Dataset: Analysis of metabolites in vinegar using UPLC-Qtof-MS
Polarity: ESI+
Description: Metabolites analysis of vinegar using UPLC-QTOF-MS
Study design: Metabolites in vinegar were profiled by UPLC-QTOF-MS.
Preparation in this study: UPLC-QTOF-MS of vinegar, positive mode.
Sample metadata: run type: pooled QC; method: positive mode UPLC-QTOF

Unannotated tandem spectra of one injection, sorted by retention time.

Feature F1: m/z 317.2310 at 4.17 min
158.117 = 999; 159.120 = 122; 160.122 = 122

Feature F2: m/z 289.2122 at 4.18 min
70.066 = 49; 112.086 = 97; 113.091 = 78; 130.096 = 109; 131.100 = 63; 132.101 = 93; 152.056 = 59; 158.117 = 999; 159.119 = 572; 160.122 = 851

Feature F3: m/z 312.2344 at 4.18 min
111.013 = 66; 112.088 = 107; 150.061 = 31; 151.001 = 31; 155.129 = 999; 158.116 = 960; 159.124 = 48; 198.978 = 80; 252.046 = 20

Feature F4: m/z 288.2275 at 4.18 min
70.064 = 65; 71.068 = 39; 112.085 = 93; 113.089 = 58; 130.097 = 120; 131.099 = 89; 158.117 = 717; 159.120 = 999; 180.098 = 26

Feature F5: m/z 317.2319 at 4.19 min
131.101 = 51; 158.116 = 942; 159.119 = 999; 160.121 = 824; 284.042 = 23; 284.057 = 30

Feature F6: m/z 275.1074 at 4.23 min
118.087 = 24; 128.955 = 17; 158.117 = 592; 217.104 = 198; 256.081 = 12; 275.108 = 999

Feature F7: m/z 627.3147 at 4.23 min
133.085 = 14; 191.095 = 8; 341.180 = 57; 567.105 = 59; 605.327 = 106; 605.346 = 151; 622.368 = 54; 627.318 = 999

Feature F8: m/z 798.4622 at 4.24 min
133.085 = 140; 175.093 = 76; 177.112 = 130; 221.134 = 86; 279.145 = 135; 441.280 = 73; 529.339 = 80; 737.426 = 344; 754.448 = 507; 781.447 = 999

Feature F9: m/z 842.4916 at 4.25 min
133.085 = 15; 177.106 = 29; 191.092 = 9; 485.308 = 70; 781.457 = 44; 781.493 = 18; 798.471 = 179; 825.437 = 9; 825.479 = 273; 842.497 = 999

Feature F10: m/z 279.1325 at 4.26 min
57.068 = 55; 98.974 = 45; 120.080 = 25; 149.022 = 999; 201.046 = 151

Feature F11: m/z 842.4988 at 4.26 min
103.036 = 24; 235.122 = 24; 397.250 = 46; 430.163 = 80; 430.328 = 64; 825.447 = 133; 825.481 = 133; 842.505 = 999

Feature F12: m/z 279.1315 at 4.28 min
57.069 = 63; 98.976 = 56; 112.086 = 27; 130.098 = 34; 144.104 = 257; 149.023 = 999; 201.048 = 102

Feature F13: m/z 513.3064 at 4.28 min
166.086 = 999; 257.221 = 42; 283.243 = 501; 301.262 = 135; 319.260 = 69

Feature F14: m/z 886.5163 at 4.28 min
140.070 = 144; 283.235 = 308; 869.494 = 900; 869.508 = 540; 869.533 = 900; 886.505 = 999

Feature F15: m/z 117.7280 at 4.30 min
58.066 = 999; 59.074 = 223

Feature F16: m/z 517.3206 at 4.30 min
140.069 = 109; 166.083 = 67; 257.149 = 568; 264.273 = 113; 283.165 = 999

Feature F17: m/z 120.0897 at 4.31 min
43.017 = 22; 58.065 = 999; 59.072 = 459; 60.073 = 169; 61.074 = 23; 77.040 = 49; 79.051 = 23; 91.059 = 57; 103.054 = 26; 120.092 = 155

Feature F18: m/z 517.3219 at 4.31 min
118.087 = 77; 140.068 = 72; 144.103 = 210; 166.087 = 42; 257.150 = 606; 283.165 = 999

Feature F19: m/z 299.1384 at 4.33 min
112.089 = 64; 130.097 = 39; 144.104 = 260; 156.042 = 415; 182.058 = 999; 267.019 = 74; 283.050 = 127

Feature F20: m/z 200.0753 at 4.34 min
54.985 = 22; 71.951 = 45; 84.079 = 147; 91.053 = 88; 98.975 = 999; 117.057 = 24; 118.064 = 669; 119.072 = 569; 137.015 = 23; 154.042 = 971

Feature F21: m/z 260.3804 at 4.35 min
96.078 = 184; 98.975 = 765; 118.085 = 120; 132.102 = 39; 140.068 = 999; 143.118 = 41; 144.102 = 189; 145.104 = 41; 156.078 = 80; 200.078 = 169

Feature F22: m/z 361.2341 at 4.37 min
60.078 = 31; 85.027 = 214; 118.084 = 162; 159.067 = 133; 218.138 = 999

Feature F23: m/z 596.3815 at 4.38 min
84.042 = 27; 126.053 = 115; 186.077 = 338; 204.088 = 999; 264.272 = 545

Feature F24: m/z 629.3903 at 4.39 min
85.025 = 98; 85.031 = 66; 118.084 = 77; 218.140 = 999; 381.313 = 174; 399.318 = 71; 399.327 = 107; 557.344 = 42; 575.355 = 43

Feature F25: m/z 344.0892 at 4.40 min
98.984 = 999; 128.958 = 41; 174.987 = 95; 175.005 = 190; 178.083 = 96; 327.081 = 520

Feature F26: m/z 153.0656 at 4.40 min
43.018 = 347; 69.072 = 314; 81.045 = 999; 82.051 = 366; 97.063 = 597; 105.067 = 103; 107.060 = 365; 108.067 = 498; 125.069 = 226; 153.068 = 967

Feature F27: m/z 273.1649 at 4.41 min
70.063 = 185; 112.086 = 150; 130.096 = 156; 144.102 = 999

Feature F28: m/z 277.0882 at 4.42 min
70.063 = 61; 112.088 = 192; 118.086 = 57; 130.096 = 111; 144.101 = 999; 156.040 = 44; 158.115 = 61; 277.090 = 52

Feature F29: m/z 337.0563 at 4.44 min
56.967 = 22; 70.062 = 49; 118.083 = 222; 139.999 = 138; 141.999 = 208; 144.101 = 472; 154.084 = 72; 161.986 = 111; 182.081 = 236; 188.004 = 999

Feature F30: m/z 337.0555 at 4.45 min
98.973 = 167; 109.993 = 66; 142.004 = 50; 149.022 = 999; 154.086 = 234; 182.082 = 57; 188.006 = 518; 201.046 = 238; 279.089 = 368; 319.179 = 112
